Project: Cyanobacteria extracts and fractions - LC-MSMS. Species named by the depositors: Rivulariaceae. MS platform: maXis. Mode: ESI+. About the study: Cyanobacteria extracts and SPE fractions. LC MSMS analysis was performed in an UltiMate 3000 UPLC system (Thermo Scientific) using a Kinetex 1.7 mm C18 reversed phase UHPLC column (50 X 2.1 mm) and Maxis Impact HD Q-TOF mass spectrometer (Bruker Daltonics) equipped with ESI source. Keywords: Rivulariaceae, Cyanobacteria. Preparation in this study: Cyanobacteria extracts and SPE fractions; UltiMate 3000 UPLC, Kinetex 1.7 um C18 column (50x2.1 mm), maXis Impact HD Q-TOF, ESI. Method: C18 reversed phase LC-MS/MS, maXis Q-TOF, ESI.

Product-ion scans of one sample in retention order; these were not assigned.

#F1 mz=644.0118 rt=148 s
158.9437 = 56
266.9590 = 45
292.8601 = 43
326.1992 = 45
475.8625 = 43
602.0235 = 298
603.0305 = 114
622.0377 = 64
641.0007 = 49
644.0105 = 1000

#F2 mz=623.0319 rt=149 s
393.9638 = 176
413.9696 = 114
415.9666 = 97
455.9821 = 152
475.9898 = 168
477.9854 = 307
540.0038 = 818
541.0067 = 90
558.0154 = 253
623.0323 = 1000

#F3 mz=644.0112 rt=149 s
80.9180 = 51
325.2063 = 71
327.2173 = 102
339.1840 = 57
582.0145 = 96
602.0168 = 339
622.0327 = 103
644.0101 = 1000

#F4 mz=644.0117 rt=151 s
118.9517 = 53
327.2170 = 84
355.1816 = 71
467.0154 = 47
582.0167 = 148
602.0221 = 584
603.0237 = 92
622.0264 = 90
639.9772 = 59
644.0112 = 1000

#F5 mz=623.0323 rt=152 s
331.9450 = 109
393.9633 = 189
413.9718 = 117
415.9661 = 116
455.9831 = 156
475.9900 = 181
477.9857 = 339
540.0042 = 868
558.0151 = 278
623.0324 = 1000

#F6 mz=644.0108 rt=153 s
158.9436 = 70
327.1806 = 74
376.9156 = 61
500.4252 = 65
602.0254 = 234
604.0323 = 61
619.9500 = 62
637.9756 = 55
644.0126 = 1000

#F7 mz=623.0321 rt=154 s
331.9432 = 90
393.9630 = 170
413.9701 = 117
415.9678 = 100
455.9828 = 148
475.9890 = 180
477.9849 = 293
540.0038 = 742
558.0151 = 236
623.0320 = 1000

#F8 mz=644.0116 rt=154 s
327.2360 = 63
329.2367 = 84
422.9086 = 55
582.0049 = 72
602.0245 = 569
622.0206 = 86
644.0098 = 1000

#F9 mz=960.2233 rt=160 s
90.9471 = 41
339.1827 = 597
340.1842 = 152
341.1978 = 421
342.2022 = 83
357.1977 = 180
358.1937 = 77
622.0302 = 41
644.0113 = 1000
645.0161 = 187

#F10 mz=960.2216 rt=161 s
221.1375 = 52
339.1819 = 656
340.1885 = 160
341.1973 = 309
342.2090 = 128
343.2133 = 59
357.1971 = 66
622.0239 = 67
644.0125 = 1000
645.0132 = 264

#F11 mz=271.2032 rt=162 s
79.0235 = 34
97.0487 = 98
105.0427 = 579
106.0475 = 57
136.9548 = 54
154.9624 = 56
167.1338 = 82
179.1333 = 47
201.1193 = 121
271.2040 = 1000

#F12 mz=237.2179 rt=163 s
58.9295 = 37
97.0484 = 403
99.9594 = 25
167.1333 = 913
168.1387 = 49
195.0937 = 32
201.9000 = 31
237.2171 = 1000

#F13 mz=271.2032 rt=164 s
79.0243 = 38
84.9306 = 34
97.0488 = 52
103.0269 = 43
105.0424 = 665
106.0471 = 32
110.0580 = 28
167.1359 = 107
201.1203 = 229
271.2038 = 1000

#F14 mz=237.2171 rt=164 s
84.9309 = 65
97.0479 = 288
112.9638 = 39
130.9774 = 48
167.1325 = 1000
167.8988 = 30
168.1376 = 80
170.9366 = 82
215.0830 = 35
237.2168 = 888

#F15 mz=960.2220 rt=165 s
339.1837 = 542
340.1877 = 91
341.1989 = 363
342.1972 = 33
357.1961 = 143
644.0122 = 1000
645.0217 = 99

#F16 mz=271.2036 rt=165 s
84.9316 = 41
97.0486 = 85
103.0292 = 44
105.0430 = 534
106.0464 = 42
124.0739 = 34
167.1341 = 156
201.1213 = 197
202.1235 = 40
271.2041 = 1000

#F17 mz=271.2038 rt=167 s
97.9635 = 47
99.9694 = 45
105.0431 = 554
106.0468 = 57
136.9500 = 83
154.9654 = 55
158.9058 = 44
167.1376 = 69
201.1188 = 145
271.2030 = 1000

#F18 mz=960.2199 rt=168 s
158.9426 = 41
339.1836 = 703
340.1893 = 138
341.1989 = 454
343.2148 = 73
357.1956 = 200
644.0100 = 1000
645.0106 = 191

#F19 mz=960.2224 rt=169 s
158.9428 = 51
288.9088 = 50
339.1844 = 718
340.1888 = 120
341.1976 = 423
342.2106 = 83
357.1944 = 122
622.0261 = 49
644.0108 = 1000
645.0132 = 172

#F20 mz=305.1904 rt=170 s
79.0235 = 35
103.0261 = 28
105.0427 = 506
106.0459 = 23
130.9775 = 19
148.9887 = 16
150.9843 = 16
201.1217 = 118
202.1258 = 16
305.1902 = 1000

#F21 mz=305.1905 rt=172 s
103.0263 = 48
105.0173 = 13
105.0428 = 888
106.0466 = 58
130.9792 = 13
188.8956 = 13
201.1196 = 85
202.1264 = 16
213.1202 = 21
305.1893 = 1000

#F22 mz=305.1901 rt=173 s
79.0248 = 71
84.9303 = 35
103.0274 = 93
105.0427 = 973
106.0471 = 75
110.0586 = 48
130.9776 = 70
148.9932 = 29
201.1186 = 119
305.1905 = 1000

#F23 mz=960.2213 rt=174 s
339.1839 = 570
340.1876 = 108
341.2008 = 377
342.2080 = 35
343.2066 = 41
357.1938 = 72
359.0149 = 32
622.0220 = 49
644.0106 = 1000
645.0136 = 126

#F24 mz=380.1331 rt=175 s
160.0911 = 199
161.0971 = 125
175.1178 = 97
176.1234 = 315
204.1203 = 102
298.2032 = 87
318.2116 = 101
339.1811 = 91
378.1341 = 806
380.1333 = 1000

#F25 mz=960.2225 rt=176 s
339.1833 = 599
340.1872 = 123
341.2002 = 179
342.2065 = 117
343.2186 = 64
357.1952 = 98
358.2038 = 72
622.0307 = 51
644.0099 = 1000
645.0144 = 129

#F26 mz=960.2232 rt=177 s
338.1712 = 41
339.1822 = 665
340.1874 = 125
341.1989 = 374
342.2071 = 71
357.1945 = 71
358.1900 = 40
416.0374 = 43
644.0114 = 1000
645.0107 = 201

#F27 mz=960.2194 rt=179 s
337.0927 = 52
339.1845 = 347
339.2783 = 40
340.1859 = 41
341.1992 = 373
342.1991 = 121
357.1943 = 74
644.0102 = 1000
645.0106 = 180
780.8004 = 42

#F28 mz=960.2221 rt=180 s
337.0964 = 48
339.1835 = 529
341.1977 = 393
342.2043 = 64
343.1804 = 42
343.2119 = 64
357.1909 = 94
622.0270 = 41
644.0107 = 1000
645.0148 = 147

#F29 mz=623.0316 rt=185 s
393.9638 = 186
413.9701 = 115
415.9661 = 118
455.9831 = 152
475.9899 = 167
477.9850 = 353
540.0042 = 830
541.0057 = 98
558.0159 = 273
623.0321 = 1000

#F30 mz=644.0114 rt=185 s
285.2135 = 55
339.2067 = 54
431.8539 = 91
582.0118 = 93
602.0175 = 260
637.9666 = 57
639.9846 = 81
644.0108 = 1000

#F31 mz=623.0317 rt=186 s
331.9440 = 106
393.9638 = 192
413.9691 = 108
415.9662 = 116
455.9823 = 163
475.9893 = 196
477.9849 = 306
540.0037 = 818
558.0148 = 261
623.0317 = 1000

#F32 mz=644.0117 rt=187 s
120.0551 = 46
325.1498 = 45
394.9012 = 45
451.5329 = 44
517.9903 = 47
549.2185 = 61
561.9994 = 47
602.0258 = 220
603.0206 = 64
644.0103 = 1000

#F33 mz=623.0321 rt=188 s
393.9632 = 208
413.9706 = 135
415.9667 = 124
455.9830 = 191
475.9899 = 188
477.9855 = 339
540.0046 = 909
541.0066 = 106
558.0157 = 284
623.0320 = 1000

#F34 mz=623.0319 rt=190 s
331.9437 = 100
393.9641 = 165
413.9709 = 117
415.9663 = 111
455.9825 = 147
475.9897 = 178
477.9852 = 315
540.0040 = 826
558.0145 = 243
623.0319 = 1000

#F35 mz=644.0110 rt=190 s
306.9845 = 49
375.1766 = 50
382.8876 = 56
417.2217 = 85
538.0158 = 107
582.0342 = 49
602.0236 = 269
641.0102 = 53
644.0108 = 1000

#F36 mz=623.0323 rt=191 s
393.9635 = 174
413.9697 = 119
415.9666 = 112
455.9834 = 171
475.9898 = 161
477.9851 = 302
540.0036 = 818
541.0069 = 95
558.0151 = 255
623.0319 = 1000

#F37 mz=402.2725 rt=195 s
105.0426 = 323
106.0456 = 21
115.9340 = 40
131.0603 = 29
133.9465 = 35
158.0757 = 34
173.1130 = 37
212.1276 = 22
264.1587 = 19
402.2721 = 1000

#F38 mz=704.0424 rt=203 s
348.9160 = 122
350.9190 = 117
427.8448 = 470
429.8415 = 977
430.8434 = 140
431.8385 = 1000
432.8443 = 87
433.8378 = 194
644.0095 = 296
704.0421 = 240

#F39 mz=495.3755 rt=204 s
112.0488 = 60
116.0453 = 322
145.0786 = 69
158.0597 = 259
400.2778 = 88
418.2888 = 342
419.2921 = 104
477.3654 = 534
478.3695 = 200
495.3763 = 1000

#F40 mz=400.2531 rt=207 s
114.1018 = 1000
115.1063 = 87
138.0681 = 201
154.1012 = 124
170.0971 = 405
171.1018 = 49
186.1299 = 81
188.0343 = 765
189.0388 = 64
205.0615 = 121

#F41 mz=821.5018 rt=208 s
643.9996 = 15
821.5009 = 1000

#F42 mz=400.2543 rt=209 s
114.1015 = 1000
115.1037 = 72
115.9314 = 53
138.0674 = 179
154.1011 = 205
170.0976 = 343
188.0336 = 911
189.0376 = 86
190.0326 = 48
205.0628 = 145

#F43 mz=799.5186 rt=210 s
114.1014 = 1000
188.0355 = 323
205.0620 = 666
206.0650 = 127
374.1841 = 116
496.2600 = 178
559.3306 = 217
767.4915 = 590
768.4932 = 408
799.5209 = 511

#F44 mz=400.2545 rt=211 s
114.1020 = 1000
115.1046 = 130
115.9337 = 145
138.0676 = 172
154.1009 = 216
170.0976 = 300
186.1300 = 96
188.0334 = 740
189.0345 = 119
190.0331 = 103

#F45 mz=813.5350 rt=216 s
114.1015 = 1000
188.0335 = 484
205.0620 = 992
374.1813 = 225
496.2608 = 194
559.3307 = 406
781.5079 = 912
782.5130 = 489
783.5055 = 177
813.5333 = 622

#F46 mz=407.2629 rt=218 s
114.1018 = 1000
138.0682 = 156
154.1002 = 207
170.0977 = 345
171.1021 = 64
186.1304 = 94
188.0332 = 747
189.0367 = 104
205.0617 = 156
231.0947 = 126

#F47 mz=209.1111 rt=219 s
81.0380 = 83
84.9301 = 193
93.0422 = 128
97.9630 = 76
103.0260 = 122
120.0550 = 1000
176.9598 = 60
193.0202 = 54

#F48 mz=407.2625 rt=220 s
114.1015 = 1000
115.1062 = 79
138.0673 = 177
154.1002 = 158
170.0980 = 587
186.1301 = 52
188.0328 = 918
189.0364 = 163
205.0614 = 204
292.1771 = 57

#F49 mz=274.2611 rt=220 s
84.9291 = 29
88.0463 = 33
102.0637 = 40
106.0588 = 42
158.9068 = 30
192.9233 = 29
230.2249 = 27
256.2479 = 297
257.2505 = 38
274.2618 = 1000

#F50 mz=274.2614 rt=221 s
70.0339 = 31
86.0662 = 45
88.0473 = 63
102.0638 = 60
106.0595 = 63
188.9508 = 31
211.9647 = 38
212.2239 = 32
256.2507 = 192
274.2614 = 1000

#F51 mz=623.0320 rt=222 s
331.9436 = 109
393.9637 = 221
413.9698 = 110
415.9662 = 124
455.9823 = 188
475.9888 = 207
477.9857 = 360
540.0035 = 924
558.0147 = 312
623.0316 = 1000

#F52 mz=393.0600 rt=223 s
91.0235 = 108
95.0203 = 99
109.0384 = 1000
123.0555 = 101
143.0610 = 100
147.0597 = 99
148.0661 = 77
157.0855 = 83
313.1316 = 243
393.0611 = 543

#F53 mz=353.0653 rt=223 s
91.0257 = 830
105.0428 = 647
115.0281 = 745
117.0433 = 646
128.0379 = 412
129.0454 = 1000
143.0631 = 758
153.0475 = 438
165.0489 = 571
167.0644 = 678

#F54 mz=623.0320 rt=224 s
331.9432 = 111
393.9641 = 187
413.9713 = 114
415.9660 = 116
455.9831 = 164
475.9898 = 210
477.9850 = 329
540.0036 = 881
558.0156 = 283
623.0316 = 1000

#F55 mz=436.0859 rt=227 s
108.0536 = 268
122.0715 = 142
147.0804 = 138
212.1275 = 120
230.1374 = 164
294.1331 = 255
354.1582 = 1000
355.1604 = 187
434.0884 = 302
436.0851 = 353

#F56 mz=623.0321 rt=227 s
331.9433 = 107
393.9632 = 184
415.9663 = 108
455.9828 = 157
475.9890 = 183
477.9854 = 312
540.0040 = 856
541.0059 = 108
558.0153 = 256
623.0316 = 1000

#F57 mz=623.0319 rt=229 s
331.9448 = 96
393.9639 = 182
413.9715 = 124
415.9672 = 109
455.9823 = 165
475.9901 = 185
477.9856 = 310
540.0040 = 830
558.0160 = 298
623.0317 = 1000

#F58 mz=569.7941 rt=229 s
140.0829 = 714
150.0696 = 577
168.0823 = 1000
170.0743 = 244
215.1013 = 339
223.1269 = 268
243.0956 = 199
251.1233 = 218
417.2072 = 449
436.2350 = 169

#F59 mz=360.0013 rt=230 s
147.0941 = 70
186.1092 = 155
188.8997 = 84
214.9499 = 86
237.0448 = 66
280.1893 = 115
292.1055 = 1000
293.1099 = 115
357.1954 = 83
358.1971 = 98

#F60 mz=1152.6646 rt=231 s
150.0701 = 322
168.0794 = 227
334.1667 = 1000
335.1704 = 147
386.2013 = 604
387.2042 = 190
436.2406 = 393
519.2747 = 275
632.3683 = 383
633.3734 = 140

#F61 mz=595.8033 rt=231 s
150.0710 = 101
276.1802 = 56
369.1647 = 44
445.2106 = 47
503.2505 = 1000
503.7504 = 468
504.2527 = 108
505.2172 = 215
505.7204 = 96
585.2411 = 46

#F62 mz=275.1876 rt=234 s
105.0426 = 385
111.0544 = 348
119.0609 = 334
131.0611 = 363
133.0767 = 479
145.0780 = 409
157.0799 = 432
158.0871 = 352
159.0951 = 1000
173.1116 = 630

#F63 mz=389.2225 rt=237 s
117.0443 = 45
137.0343 = 56
145.0423 = 41
157.0795 = 54
171.0962 = 165
185.1109 = 45
197.1110 = 41
255.0385 = 50
344.2345 = 41
389.2220 = 1000

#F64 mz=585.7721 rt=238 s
104.0792 = 537
140.0834 = 1000
150.0712 = 298
168.0825 = 661
184.0322 = 330
215.1031 = 339
417.2053 = 297
506.2273 = 606
506.7337 = 370
558.0160 = 323

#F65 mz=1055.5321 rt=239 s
243.0990 = 401
336.1819 = 557
354.1921 = 647
454.1480 = 1000
455.1515 = 240
456.1450 = 291
467.2824 = 814
468.2866 = 177
868.4075 = 235
1037.5222 = 205

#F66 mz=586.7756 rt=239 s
104.0788 = 163
140.0834 = 1000
168.0813 = 849
170.0761 = 158
184.0344 = 175
186.0916 = 189
215.1015 = 404
243.0981 = 152
251.1245 = 181
417.2076 = 210

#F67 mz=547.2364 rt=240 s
184.0321 = 718
342.0806 = 289
347.1582 = 139
369.1714 = 144
392.1788 = 196
516.2186 = 148
525.2355 = 150
538.7300 = 193
545.3993 = 193
547.2346 = 1000

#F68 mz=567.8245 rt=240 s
136.0884 = 86
140.0836 = 533
150.0686 = 327
168.0817 = 507
181.1139 = 157
186.0929 = 120
334.1667 = 394
465.2809 = 95
547.3566 = 92
565.3688 = 1000

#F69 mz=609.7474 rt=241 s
140.0839 = 328
168.0807 = 277
227.9860 = 172
229.9837 = 167
529.1976 = 909
529.6989 = 503
530.1966 = 1000
530.6979 = 581
531.1998 = 178
609.7437 = 210

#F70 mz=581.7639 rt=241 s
114.0649 = 410
140.0841 = 409
142.0631 = 1000
181.1136 = 375
215.1223 = 321
227.9868 = 396
229.9839 = 536
308.1491 = 909
359.7192 = 624
421.2392 = 306

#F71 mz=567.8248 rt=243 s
136.0888 = 195
140.0838 = 1000
150.0691 = 665
168.0814 = 970
181.1144 = 318
186.0934 = 171
334.1665 = 677
436.2390 = 168
465.2814 = 254
565.3691 = 263

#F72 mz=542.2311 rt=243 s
142.0996 = 511
170.0767 = 858
170.0963 = 1000
215.1015 = 382
227.9861 = 773
229.9838 = 786
254.1366 = 266
298.1670 = 322
336.1828 = 466
390.7275 = 328

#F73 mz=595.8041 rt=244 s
150.0690 = 70
274.1308 = 47
444.7090 = 35
494.2444 = 37
503.2491 = 1000
503.7505 = 602
504.2517 = 177
504.7521 = 41
505.2494 = 30
595.8032 = 215

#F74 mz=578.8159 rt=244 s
136.0890 = 147
140.0839 = 1000
150.0691 = 635
168.0813 = 867
181.1138 = 262
209.1113 = 157
334.1665 = 610
415.7482 = 159
436.2395 = 188
465.2823 = 265

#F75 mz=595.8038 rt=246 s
150.0693 = 72
274.1310 = 48
444.7081 = 40
494.2441 = 32
503.2491 = 1000
503.7508 = 587
504.2520 = 182
504.7523 = 45
505.2482 = 29
595.8043 = 205

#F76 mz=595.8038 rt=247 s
150.0689 = 77
274.1307 = 56
444.7073 = 41
494.2441 = 29
503.2491 = 1000
503.7508 = 585
504.2518 = 188
504.7542 = 46
505.2477 = 30
595.8036 = 188

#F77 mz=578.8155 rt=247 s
136.0881 = 147
140.0838 = 1000
150.0692 = 563
168.0814 = 899
181.1141 = 292
186.0933 = 171
209.1114 = 162
334.1664 = 583
436.2395 = 159
465.2836 = 260

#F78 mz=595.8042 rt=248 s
140.0835 = 63
150.0688 = 114
168.0813 = 61
274.1314 = 56
334.1671 = 46
503.2489 = 1000
503.7501 = 586
504.2519 = 184
504.7537 = 48
595.8036 = 194

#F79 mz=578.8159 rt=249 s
136.0884 = 169
140.0836 = 1000
150.0690 = 641
168.0813 = 897
181.1133 = 266
295.1543 = 161
334.1656 = 577
352.1797 = 157
436.2390 = 146
465.2819 = 225

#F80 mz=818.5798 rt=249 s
114.0652 = 323
142.0630 = 1000
196.1149 = 263
227.1590 = 301
255.1570 = 340
340.2505 = 712
453.3389 = 892
454.3392 = 340
566.4260 = 921
567.4290 = 373

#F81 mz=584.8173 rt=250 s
140.0838 = 1000
150.0692 = 580
168.0812 = 850
170.0763 = 182
186.0929 = 167
215.1010 = 290
334.1667 = 648
352.1787 = 170
436.2380 = 163
447.2535 = 210

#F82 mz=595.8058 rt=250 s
140.0836 = 371
150.0689 = 311
168.0812 = 326
215.1004 = 99
334.1666 = 235
482.2764 = 96
503.2485 = 1000
503.7501 = 626
504.2509 = 185
595.8038 = 200

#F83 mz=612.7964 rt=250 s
150.0696 = 86
308.1195 = 49
461.7003 = 48
511.2356 = 41
520.2417 = 1000
520.7433 = 609
521.2441 = 219
521.7451 = 44
522.2393 = 41
612.7968 = 196

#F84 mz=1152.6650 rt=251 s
140.0835 = 254
168.0814 = 588
334.1670 = 1000
386.2016 = 466
436.2383 = 824
519.2815 = 378
632.3672 = 556
699.4095 = 337
1134.6525 = 381
1135.6549 = 258

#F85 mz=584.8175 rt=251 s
140.0837 = 1000
150.0692 = 532
168.0811 = 829
170.0757 = 168
215.1008 = 279
220.1171 = 157
334.1667 = 638
352.1784 = 158
447.2534 = 215
482.2762 = 141

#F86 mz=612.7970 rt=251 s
150.0691 = 107
308.1198 = 46
461.7008 = 45
511.2361 = 47
520.2415 = 1000
520.7428 = 618
521.2441 = 180
521.7457 = 58
522.2397 = 31
612.7962 = 220

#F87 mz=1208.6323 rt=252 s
520.2415 = 27
520.7427 = 12
612.7981 = 28
613.2960 = 23
613.7949 = 11
1023.5230 = 141
1024.5258 = 79
1025.5303 = 30
1190.6185 = 12
1208.6307 = 1000

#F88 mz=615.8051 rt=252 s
150.0691 = 117
308.1184 = 67
520.2412 = 1000
520.7434 = 678
521.2446 = 297
521.7461 = 64
612.7961 = 167
613.2979 = 130
613.7970 = 82
615.8034 = 146

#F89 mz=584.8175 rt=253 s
140.0838 = 1000
150.0691 = 565
168.0811 = 973
215.1009 = 338
220.1177 = 173
243.0980 = 173
334.1668 = 631
352.1784 = 178
447.2532 = 255
482.2779 = 163

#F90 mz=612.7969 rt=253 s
150.0692 = 111
308.1202 = 51
461.6992 = 49
462.2058 = 36
511.2298 = 50
520.2408 = 1000
520.7427 = 593
521.2449 = 189
521.7461 = 36
612.7964 = 204

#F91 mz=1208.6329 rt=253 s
168.0806 = 13
308.1551 = 24
334.1696 = 19
436.2350 = 13
520.2418 = 19
580.3372 = 18
1023.5295 = 135
1024.5259 = 82
1025.5222 = 34
1208.6322 = 1000

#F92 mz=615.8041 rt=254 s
150.0693 = 169
308.1220 = 88
461.7010 = 68
520.2416 = 1000
520.7431 = 719
521.2462 = 308
612.7934 = 187
613.2963 = 128
613.7971 = 66
615.7998 = 98

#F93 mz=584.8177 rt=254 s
70.0333 = 141
140.0837 = 1000
150.0686 = 490
168.0819 = 696
215.1022 = 188
243.0989 = 130
251.1256 = 143
295.1534 = 138
334.1652 = 531
352.1776 = 154

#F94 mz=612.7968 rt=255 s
308.1170 = 57
461.7043 = 64
511.2365 = 54
511.7395 = 60
520.2419 = 1000
520.7417 = 713
521.2436 = 185
521.7408 = 49
522.2374 = 61
612.7977 = 184

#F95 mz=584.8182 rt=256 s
140.0833 = 1000
150.0696 = 542
168.0816 = 558
186.0954 = 199
295.1516 = 175
334.1655 = 469
335.1729 = 155
352.1784 = 201
482.2818 = 177
558.0126 = 166

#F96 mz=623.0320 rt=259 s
393.9637 = 194
413.9704 = 142
415.9657 = 110
455.9829 = 161
475.9897 = 191
477.9856 = 338
540.0040 = 850
541.0059 = 96
558.0159 = 285
623.0319 = 1000

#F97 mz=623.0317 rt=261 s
331.9433 = 111
393.9630 = 183
413.9695 = 107
415.9666 = 125
455.9815 = 166
475.9891 = 191
477.9859 = 330
540.0042 = 853
558.0150 = 292
623.0311 = 1000

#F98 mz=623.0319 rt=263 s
331.9449 = 84
393.9633 = 171
413.9711 = 109
415.9658 = 95
455.9828 = 144
475.9892 = 176
477.9847 = 270
540.0039 = 755
558.0148 = 257
623.0316 = 1000

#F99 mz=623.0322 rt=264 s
331.9435 = 105
393.9640 = 167
413.9709 = 113
415.9666 = 113
455.9827 = 168
475.9903 = 194
477.9857 = 286
540.0040 = 842
558.0147 = 264
623.0320 = 1000

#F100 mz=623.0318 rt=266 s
393.9631 = 178
413.9714 = 115
415.9663 = 113
455.9830 = 165
475.9901 = 203
477.9853 = 295
540.0042 = 850
541.0076 = 95
558.0158 = 295
623.0317 = 1000

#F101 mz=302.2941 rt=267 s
88.0464 = 60
98.9475 = 48
106.0607 = 92
118.0524 = 45
132.9038 = 45
161.0776 = 48
173.1108 = 64
183.0936 = 44
284.2839 = 226
302.2936 = 1000

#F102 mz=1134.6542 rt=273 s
140.0839 = 280
168.0817 = 646
334.1677 = 1000
335.1700 = 327
386.1985 = 385
436.2406 = 422
437.2432 = 237
519.2783 = 263
632.3646 = 410
699.4047 = 237

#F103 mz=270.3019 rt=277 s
83.0562 = 20
84.9303 = 25
98.9593 = 19
102.1003 = 17
130.9780 = 19
136.9524 = 16
184.1840 = 22
186.2021 = 281
187.2050 = 45
270.3024 = 1000

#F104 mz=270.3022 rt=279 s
84.9277 = 6
102.1002 = 36
184.1874 = 46
186.2026 = 313
187.2047 = 23
188.2105 = 7
188.8978 = 8
196.9228 = 7
270.3026 = 1000

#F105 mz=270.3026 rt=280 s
85.0704 = 7
97.9619 = 7
102.1002 = 31
133.9861 = 10
184.1893 = 26
185.1904 = 10
186.2026 = 378
187.2034 = 38
194.9241 = 7
270.3024 = 1000

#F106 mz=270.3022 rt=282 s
85.0726 = 22
97.9627 = 16
102.1010 = 37
121.0750 = 12
130.9765 = 21
184.1886 = 35
186.2022 = 303
187.2054 = 24
206.9088 = 13
270.3019 = 1000

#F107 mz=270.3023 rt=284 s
160.9034 = 24
164.8929 = 17
178.9175 = 16
180.9104 = 16
184.1868 = 27
186.2032 = 267
187.2099 = 40
188.9028 = 26
226.2387 = 19
270.3021 = 1000

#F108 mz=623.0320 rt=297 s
393.9632 = 173
413.9707 = 102
415.9663 = 112
455.9832 = 156
475.9886 = 170
477.9854 = 332
540.0039 = 797
541.0071 = 93
558.0153 = 250
623.0320 = 1000

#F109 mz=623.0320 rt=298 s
393.9643 = 167
413.9697 = 123
415.9673 = 127
455.9826 = 169
475.9901 = 183
477.9848 = 357
540.0039 = 899
541.0068 = 102
558.0148 = 243
623.0320 = 1000

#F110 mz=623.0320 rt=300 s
393.9634 = 193
413.9709 = 114
415.9672 = 104
455.9832 = 153
475.9892 = 189
477.9850 = 321
540.0037 = 840
541.0048 = 102
558.0156 = 274
623.0314 = 1000

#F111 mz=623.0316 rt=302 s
331.9444 = 99
393.9641 = 191
413.9711 = 128
415.9667 = 111
455.9813 = 164
475.9898 = 185
477.9850 = 301
540.0042 = 828
558.0154 = 304
623.0319 = 1000

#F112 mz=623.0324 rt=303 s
331.9435 = 103
393.9641 = 195
413.9700 = 118
415.9669 = 114
455.9827 = 151
475.9908 = 186
477.9860 = 330
540.0037 = 846
558.0148 = 272
623.0322 = 1000

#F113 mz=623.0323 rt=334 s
393.9632 = 202
413.9713 = 126
415.9669 = 123
455.9820 = 177
475.9898 = 211
477.9853 = 333
540.0038 = 843
541.0057 = 105
558.0147 = 296
623.0320 = 1000

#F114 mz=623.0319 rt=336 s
393.9635 = 209
413.9702 = 138
415.9669 = 104
455.9829 = 159
475.9898 = 202
477.9843 = 309
540.0042 = 843
541.0078 = 103
558.0159 = 265
623.0319 = 1000

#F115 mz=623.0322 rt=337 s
393.9638 = 199
413.9696 = 129
415.9662 = 123
455.9837 = 178
475.9896 = 179
477.9858 = 327
540.0041 = 848
541.0063 = 103
558.0146 = 247
623.0319 = 1000

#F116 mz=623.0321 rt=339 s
331.9442 = 104
393.9631 = 174
413.9704 = 100
415.9652 = 118
455.9831 = 120
475.9902 = 175
477.9861 = 268
540.0042 = 773
558.0148 = 250
623.0321 = 1000

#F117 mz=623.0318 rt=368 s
331.9446 = 101
393.9638 = 197
413.9704 = 124
415.9664 = 119
455.9819 = 166
475.9891 = 199
477.9841 = 312
540.0042 = 886
558.0146 = 291
623.0321 = 1000

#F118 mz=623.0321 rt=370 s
393.9634 = 188
413.9710 = 127
415.9666 = 130
455.9832 = 177
475.9893 = 173
477.9860 = 336
540.0043 = 866
541.0083 = 106
558.0151 = 301
623.0319 = 1000
